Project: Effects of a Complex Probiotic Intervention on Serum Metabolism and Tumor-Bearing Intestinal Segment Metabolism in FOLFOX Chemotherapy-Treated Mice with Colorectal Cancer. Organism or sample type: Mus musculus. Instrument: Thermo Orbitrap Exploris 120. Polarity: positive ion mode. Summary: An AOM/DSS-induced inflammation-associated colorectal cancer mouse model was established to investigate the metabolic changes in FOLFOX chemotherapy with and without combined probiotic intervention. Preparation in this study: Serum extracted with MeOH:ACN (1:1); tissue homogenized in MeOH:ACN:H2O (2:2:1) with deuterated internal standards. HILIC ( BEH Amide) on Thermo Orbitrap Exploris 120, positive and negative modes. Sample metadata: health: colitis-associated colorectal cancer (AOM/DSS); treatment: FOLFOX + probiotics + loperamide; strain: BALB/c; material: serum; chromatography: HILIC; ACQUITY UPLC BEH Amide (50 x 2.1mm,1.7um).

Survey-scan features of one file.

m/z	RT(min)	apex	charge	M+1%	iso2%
262.981	3.45	4.9e5	-	-	-
990.758	3.45	4.4e5	-	-	-
804.758	3.45	4.4e5	-	-	-
720.775	3.45	4.4e5	-	-	-
125.021	3.45	3.8e5	-	-	-
800.811	3.45	3.3e5	-	-	-
548.865	3.45	3.2e5	-	-	-
592.803	3.45	3.1e5	-	-	-
674.835	3.45	2.7e5	-	-	-
208.938	3.45	2.6e5	-	-	-
252.928	3.45	2.5e5	-	-	-
864.787	3.45	2.5e5	-	-	-
950.740	3.45	2.3e5	-	-	-
833.784	3.45	2.2e5	-	-	-
764.739	3.45	2.0e5	-	-	-
904.797	3.45	2.0e5	-	-	-
1034.722	3.45	2.0e5	-	-	-
749.802	3.45	2.0e5	-	-	-
296.918	3.45	1.9e5	-	-	-
1001.750	3.45	1.8e5	-	-	-
970.749	3.45	1.7e5	-	-	-
335.927	3.45	1.6e5	-	-	-
811.802	3.45	1.6e5	-	-	-
1116.730	3.45	1.3e5	-	-	-
1050.780	3.45	1.3e5	-	-	-
630.868	3.45	1.2e5	-	-	-
1100.669	3.45	1.1e5	-	-	-
1127.721	3.45	9.9e4	-	-	-
1118.702	3.45	9.9e4	-	-	-
570.846	3.46	9.2e5	1	11	-
176.128	3.46	8.6e5	1	11	-
103.039	3.46	7.6e5	-	-	-
163.110	3.46	7.3e5	-	-	-
906.774	3.46	6.2e5	1	20	-
636.793	3.46	6.2e5	1	16	-
102.091	3.46	5.3e5	-	-	-
632.847	3.46	5.3e5	-	-	-
822.793	3.46	5.1e5	1	27	-
319.895	3.46	4.4e5	-	-	-
968.777	3.46	4.1e5	-	-	-
716.829	3.46	4.1e5	-	-	-
266.097	3.46	3.8e5	-	-	-
844.775	3.46	3.7e5	-	-	-
928.754	3.46	3.6e5	1	29	-
1074.743	3.46	3.5e5	-	-	-
1052.761	3.46	3.1e5	1	30	-
464.881	3.46	3.1e5	-	-	-
875.775	3.46	2.9e5	-	-	-
917.766	3.46	2.8e5	-	-	-
1136.742	3.46	2.4e5	-	-	-
1012.740	3.46	2.4e5	-	-	-
959.756	3.46	2.4e5	-	-	-
791.794	3.46	2.1e5	-	-	-
948.767	3.46	2.1e5	-	-	-
853.794	3.46	2.1e5	-	-	-
531.825	3.46	2.1e5	-	-	-
1158.724	3.46	1.8e5	-	-	-
85.028	3.46	1.7e5	-	-	-
742.757	3.46	1.7e5	-	-	-
1096.721	3.46	1.7e5	-	-	-
441.891	3.46	1.7e5	-	-	-
1032.750	3.46	1.7e5	2	63	-
926.781	3.46	1.7e5	-	-	-
939.749	3.46	1.6e5	-	-	-
356.856	3.46	1.6e5	-	-	-
937.777	3.46	1.6e5	-	-	-
1085.730	3.46	1.5e5	-	-	-
966.798	3.46	1.3e5	-	-	-
727.821	3.46	1.3e5	-	-	-
1134.765	3.46	1.2e5	-	-	-
1063.748	3.46	1.2e5	-	-	-
401.898	3.46	1.1e5	-	-	-
305.157	3.46	1.1e5	-	-	-
1180.702	3.46	1.0e5	-	-	-
398.886	3.46	8.8e4	-	-	-
118.061	3.47	6.1e5	-	-	-
359.888	3.47	3.3e5	-	-	-
358.893	3.47	3.2e5	-	-	-
425.859	3.47	3.0e5	-	-	-
895.784	3.47	1.9e5	-	-	-
465.852	3.47	1.5e5	-	-	-
979.767	3.47	1.2e5	-	-	-
368.946	3.47	9.3e4	-	-	-
685.203	3.47	9.1e4	-	-	-
507.863	3.47	8.6e4	-	-	-
338.342	3.47	7.7e4	-	-	-
203.139	3.48	2.8e5	-	-	-
290.884	3.48	1.6e5	-	-	-
991.757	3.48	1.1e5	-	-	-
396.849	3.48	7.7e4	-	-	-
250.892	3.49	1.3e5	-	-	-
290.269	3.49	7.5e4	-	-	-
116.082	3.50	2.3e6	1	4	-
125.082	3.50	2.1e5	-	-	-
164.029	3.50	1.6e5	-	-	-
198.124	3.50	1.4e5	-	-	-
152.071	3.50	1.2e5	-	-	-
295.129	3.50	8.2e4	-	-	-
144.102	3.52	1.8e6	1	7	-
76.076	3.52	1.7e6	1	3	-
288.075	3.52	9.5e5	-	-	-
130.098	3.52	9.4e5	1	5	-
99.055	3.52	8.8e5	-	-	-
310.057	3.52	6.0e5	-	-	-
332.039	3.52	4.0e5	-	-	-
255.098	3.52	3.8e5	-	-	-
190.119	3.52	3.0e5	-	-	-
270.064	3.52	2.5e5	-	-	-
123.055	3.52	2.4e5	-	-	-
204.123	3.52	2.0e5	-	-	-
203.053	3.52	2.0e5	-	-	-
147.090	3.52	1.9e5	-	-	-
75.055	3.52	1.2e5	-	-	-
173.128	3.52	1.0e5	-	-	-
126.022	3.52	8.7e4	-	-	-
153.063	3.52	7.1e4	-	-	-
197.090	3.53	4.6e5	-	-	-
261.144	3.53	2.3e5	-	-	-
273.181	3.53	1.6e5	-	-	-
143.082	3.53	1.3e5	-	-	-
259.092	3.53	1.2e5	-	-	-
219.071	3.53	6.7e4	-	-	-
129.066	3.54	3.1e6	1	5	-
175.108	3.54	9.2e5	1	8	-
365.105	3.54	3.1e5	-	-	-
71.060	3.54	1.7e5	-	-	-
127.098	3.54	1.5e5	-	-	-
157.097	3.54	1.3e5	-	-	-
168.077	3.54	1.0e5	-	-	-
99.092	3.54	9.6e4	-	-	-
199.119	3.54	7.2e4	-	-	-
83.060	3.55	1.0e6	1	4	-
132.066	3.55	4.3e5	-	-	-
143.093	3.55	2.8e5	-	-	-
124.087	3.55	1.5e5	-	-	-
131.082	3.55	1.1e5	-	-	-
85.076	3.55	1.0e5	-	-	-
295.165	3.55	7.5e4	-	-	-
156.102	3.57	6.3e5	-	-	-
278.076	3.57	4.6e5	1	8	-
70.065	3.57	3.3e5	-	-	-
367.143	3.57	3.0e5	-	-	-
111.055	3.57	3.0e5	-	-	-
246.134	3.57	2.2e5	-	-	-
250.178	3.57	1.8e5	-	-	-
188.082	3.57	1.6e5	-	-	-
180.102	3.57	1.2e5	-	-	-
81.045	3.57	1.1e5	-	-	-
270.156	3.57	1.1e5	-	-	-
173.071	3.57	1.1e5	-	-	-
143.118	3.57	9.5e4	-	-	-
103.050	3.57	8.9e4	-	-	-
190.098	3.57	8.9e4	-	-	-
89.071	3.57	7.9e4	-	-	-
281.150	3.58	1.7e6	1	15	-
256.094	3.58	1.4e6	1	10	-
176.103	3.58	3.1e5	-	-	-
302.087	3.58	3.1e5	-	-	-
190.144	3.58	3.0e5	-	-	-
231.145	3.58	2.4e5	-	-	-
406.132	3.58	2.1e5	-	-	-
311.160	3.58	1.8e5	-	-	-
173.103	3.58	1.6e5	-	-	-
429.210	3.58	1.1e5	-	-	-
197.103	3.58	1.1e5	-	-	-
199.180	3.58	8.5e4	-	-	-
117.066	3.59	1.8e6	1	6	-
122.076	3.59	5.3e5	-	-	-
114.055	3.59	2.2e5	-	-	-
121.079	3.59	1.9e5	-	-	-
102.066	3.59	1.6e5	-	-	-
114.077	3.59	1.1e5	-	-	-
194.102	3.59	1.0e5	-	-	-
201.123	3.59	7.8e4	-	-	-
92.037	3.59	7.0e4	-	-	-
160.108	3.61	1.7e6	-	-	-
279.051	3.61	1.0e6	-	-	-
204.003	3.61	4.6e5	-	-	-
170.025	3.61	4.2e5	-	-	-
140.002	3.61	3.9e5	-	-	-
88.022	3.61	3.3e5	-	-	-
149.042	3.61	2.6e5	-	-	-
120.011	3.61	2.4e5	-	-	-
215.139	3.61	2.1e5	-	-	-
181.029	3.61	1.9e5	-	-	-
74.006	3.61	1.7e5	-	-	-
185.999	3.61	1.6e5	-	-	-
184.073	3.61	1.5e5	-	-	-
198.113	3.61	1.3e5	-	-	-
197.140	3.61	1.2e5	-	-	-
129.102	3.61	1.1e5	-	-	-
130.159	3.61	1.0e5	-	-	-
155.045	3.61	1.0e5	-	-	-
281.048	3.61	1.0e5	-	-	-
150.058	3.61	8.1e4	-	-	-
200.103	3.61	7.8e4	-	-	-
233.915	3.61	7.7e4	-	-	-
316.188	3.61	7.1e4	-	-	-
158.165	3.61	7.1e4	-	-	-
112.087	3.62	1.7e6	1	6	-
95.060	3.62	2.0e5	-	-	-
165.051	3.62	1.7e5	-	-	-
331.932	3.62	7.2e4	-	-	-
136.062	3.62	7.1e4	-	-	-
93.082	3.63	2.9e6	-	-	-
92.098	3.63	2.4e6	-	-	-
104.071	3.63	9.9e5	-	-	-
87.044	3.63	2.8e5	-	-	-
86.060	3.63	2.6e5	-	-	-
141.077	3.63	1.4e5	-	-	-
202.071	3.63	1.3e5	-	-	-
159.113	3.63	1.1e5	-	-	-
255.145	3.63	8.9e4	-	-	-
351.182	3.63	8.0e4	-	-	-
84.044	3.65	9.7e5	-	-	-
276.155	3.65	9.3e5	-	-	-
203.114	3.65	5.0e5	-	-	-
216.134	3.65	3.3e5	-	-	-
145.109	3.65	2.9e5	-	-	-
128.082	3.65	2.0e5	-	-	-
76.039	3.65	1.3e5	-	-	-
106.086	3.65	1.1e5	-	-	-
209.128	3.65	9.2e4	-	-	-
288.228	3.65	8.3e4	-	-	-
108.056	3.65	8.0e4	-	-	-
241.155	3.66	2.8e6	1	12	-
283.084	3.66	1.1e6	-	-	-
174.087	3.66	7.8e5	1	7	-
281.150	3.66	7.7e5	-	-	-
231.170	3.66	5.4e5	-	-	-
244.075	3.66	5.2e5	-	-	-
220.106	3.66	3.5e5	-	-	-
261.102	3.66	3.0e5	-	-	-
189.123	3.66	2.8e5	-	-	-
132.113	3.66	2.7e5	-	-	-
184.133	3.66	2.6e5	-	-	-
299.058	3.66	2.2e5	-	-	-
98.071	3.66	1.4e5	-	-	-
294.050	3.66	1.3e5	-	-	-
217.155	3.66	1.2e5	-	-	-
145.097	3.66	8.6e4	-	-	-
243.170	3.66	7.8e4	-	-	-
120.066	3.67	2.1e6	-	-	-
318.191	3.67	1.8e6	1	16	-
166.053	3.67	1.1e6	1	6	5
257.161	3.67	2.2e5	-	-	-
115.087	3.67	1.7e5	-	-	-
213.022	3.67	1.4e5	-	-	-
140.118	3.67	1.3e5	-	-	-
318.987	3.67	1.1e5	-	-	-
157.061	3.67	1.1e5	-	-	-
273.043	3.67	8.7e4	-	-	-
87.055	3.67	8.4e4	-	-	-
165.066	3.67	7.8e4	-	-	-
142.035	3.67	7.1e4	-	-	-
130.043	3.67	6.8e4	-	-	-
188.035	3.68	4.2e5	-	-	-
147.069	3.68	2.2e5	-	-	-
171.113	3.68	2.2e5	-	-	-
122.081	3.68	1.7e5	-	-	-
166.086	3.68	1.6e5	-	-	-
111.092	3.68	1.3e5	-	-	-
229.118	3.68	1.1e5	-	-	-
266.173	3.68	9.2e4	-	-	-
379.008	3.68	8.9e4	-	-	-
137.107	3.68	8.8e4	-	-	-
130.055	3.68	8.8e4	-	-	-
195.123	3.68	8.3e4	-	-	-
163.050	3.68	7.8e4	-	-	-
159.088	3.68	6.7e4	-	-	-
175.119	3.70	3.1e6	1	7	-
297.145	3.70	7.4e5	-	-	-
156.077	3.70	5.1e5	-	-	-
262.129	3.70	4.3e5	-	-	-
359.124	3.70	3.7e5	-	-	-
213.123	3.70	1.9e5	-	-	-
133.097	3.70	1.5e5	-	-	-
227.100	3.70	1.3e5	-	-	-
125.071	3.70	9.7e4	-	-	-
186.149	3.70	9.2e4	-	-	-
84.044	3.71	2.1e6	1	5	-
191.040	3.71	1.5e6	1	6	-
176.128	3.71	1.2e6	-	-	-
185.032	3.71	8.3e5	1	6	9
101.071	3.71	5.3e5	-	-	-
151.048	3.71	4.9e5	-	-	-
182.081	3.71	4.3e5	-	-	-
152.032	3.71	4.2e5	-	-	-
359.092	3.71	3.6e5	-	-	-
174.149	3.71	3.0e5	-	-	-
413.192	3.71	2.9e5	-	-	-
148.074	3.71	2.3e5	-	-	-
214.107	3.71	2.2e5	-	-	-
253.015	3.71	2.1e5	-	-	-
430.162	3.71	1.9e5	1	22	-
203.150	3.71	1.6e5	-	-	-
134.081	3.71	1.5e5	-	-	-
192.098	3.71	1.4e5	-	-	-
172.133	3.71	1.3e5	-	-	-
228.196	3.71	1.2e5	-	-	-
205.118	3.71	1.2e5	-	-	-
187.108	3.71	1.2e5	-	-	-
139.062	3.71	1.1e5	-	-	-
207.014	3.71	1.1e5	-	-	-
91.050	3.71	1.1e5	-	-	-
121.069	3.71	9.0e4	-	-	-
203.139	3.71	9.0e4	-	-	-
381.073	3.71	8.9e4	-	-	-
444.069	3.71	8.4e4	-	-	-
100.112	3.71	8.0e4	-	-	-
167.022	3.71	7.7e4	-	-	-
188.128	3.71	7.4e4	-	-	-
151.062	3.71	7.1e4	-	-	-
215.082	3.71	7.0e4	-	-	-
527.143	3.72	1.2e5	-	-	-
96.056	3.72	1.1e5	-	-	-
118.086	3.73	3.3e6	-	-	-
448.143	3.73	3.1e6	1	14	-
304.175	3.73	3.0e6	-	-	-
132.102	3.73	1.7e6	-	-	-
101.060	3.73	8.0e5	-	-	-
100.076	3.73	3.6e5	-	-	-
360.201	3.73	3.2e5	-	-	-
705.245	3.75	2.2e6	1	26	-
297.069	3.75	2.0e6	-	-	-
298.064	3.75	1.4e6	-	-	-
621.219	3.75	1.3e6	2	38	-
559.177	3.75	6.9e5	-	-	-
492.669	3.75	4.3e5	-	-	-
161.130	3.75	4.1e5	-	-	-
198.974	3.75	2.4e5	-	-	-
147.082	3.75	1.9e5	-	-	-
407.117	3.75	1.6e5	-	-	-
318.077	3.75	1.4e5	-	-	-
523.200	3.76	3.2e6	1	18	-
336.088	3.76	2.5e6	1	12	-
125.000	3.76	2.5e6	-	-	-
501.197	3.76	1.9e6	1	24	-
521.181	3.76	1.7e6	2	37	-
579.683	3.76	1.3e6	2	43	-
283.110	3.76	1.1e6	-	-	-
261.605	3.76	8.8e5	-	-	-
619.194	3.76	8.7e5	-	-	-
240.099	3.76	8.1e5	-	-	-
124.997	3.76	7.7e5	-	-	-
71.072	3.76	6.4e5	-	-	-
86.095	3.76	6.1e5	-	-	-
98.985	3.76	5.6e5	-	-	-
86.097	3.76	5.0e5	-	-	-
627.172	3.76	5.0e5	-	-	-
879.275	3.76	4.4e5	-	-	-
383.069	3.76	4.0e5	-	-	-
98.982	3.76	3.9e5	-	-	-
166.063	3.76	3.8e5	-	-	-
90.034	3.76	3.4e5	-	-	-
71.073	3.76	3.4e5	-	-	-
664.218	3.76	3.3e5	-	-	-
408.643	3.76	3.2e5	-	-	-
189.160	3.76	2.3e5	-	-	-
611.185	3.76	1.8e5	-	-	-
579.183	3.76	1.6e5	-	-	-
483.187	3.77	3.5e6	1	23	-
361.087	3.77	3.3e6	-	-	-
404.131	3.77	2.4e6	1	13	-
384.066	3.77	2.1e6	1	10	-
530.187	3.77	1.8e6	-	-	-
521.143	3.77	1.5e6	-	-	-
622.173	3.77	1.5e6	1	27	-
386.120	3.77	1.3e6	1	11	-
730.245	3.77	1.1e6	-	-	-
539.154	3.77	1.0e6	-	-	-
403.135	3.77	7.2e5	-	-	-
185.101	3.77	5.7e5	-	-	-
426.113	3.77	5.2e5	-	-	-
344.073	3.77	4.3e5	-	-	-
385.124	3.77	4.1e5	-	-	-
440.061	3.77	4.1e5	-	-	-
368.109	3.77	3.2e5	-	-	-
227.081	3.77	2.4e5	-	-	-
167.010	3.77	2.3e5	-	-	-
236.993	3.77	2.1e5	-	-	-
570.458	3.77	1.4e5	-	-	-
786.603	3.77	1.3e5	-	-	-
189.123	3.78	1.7e6	-	-	-
473.143	3.78	1.1e6	-	-	-
491.153	3.78	7.9e5	-	-	-
432.222	3.78	6.5e5	-	-	-
420.100	3.78	6.4e5	-	-	-
360.124	3.78	3.7e5	-	-	-
244.095	3.78	3.1e5	-	-	-
225.100	3.78	2.9e5	-	-	-
638.149	3.78	2.3e5	-	-	-
266.076	3.79	1.4e6	1	10	-
188.992	3.79	7.9e5	-	-	-
282.050	3.79	6.0e5	-	-	-
416.117	3.79	4.6e5	-	-	-
400.196	3.79	4.6e5	-	-	-
365.070	3.79	4.0e5	-	-	-
184.980	3.79	3.3e5	-	-	-
434.128	3.79	2.1e5	-	-	-
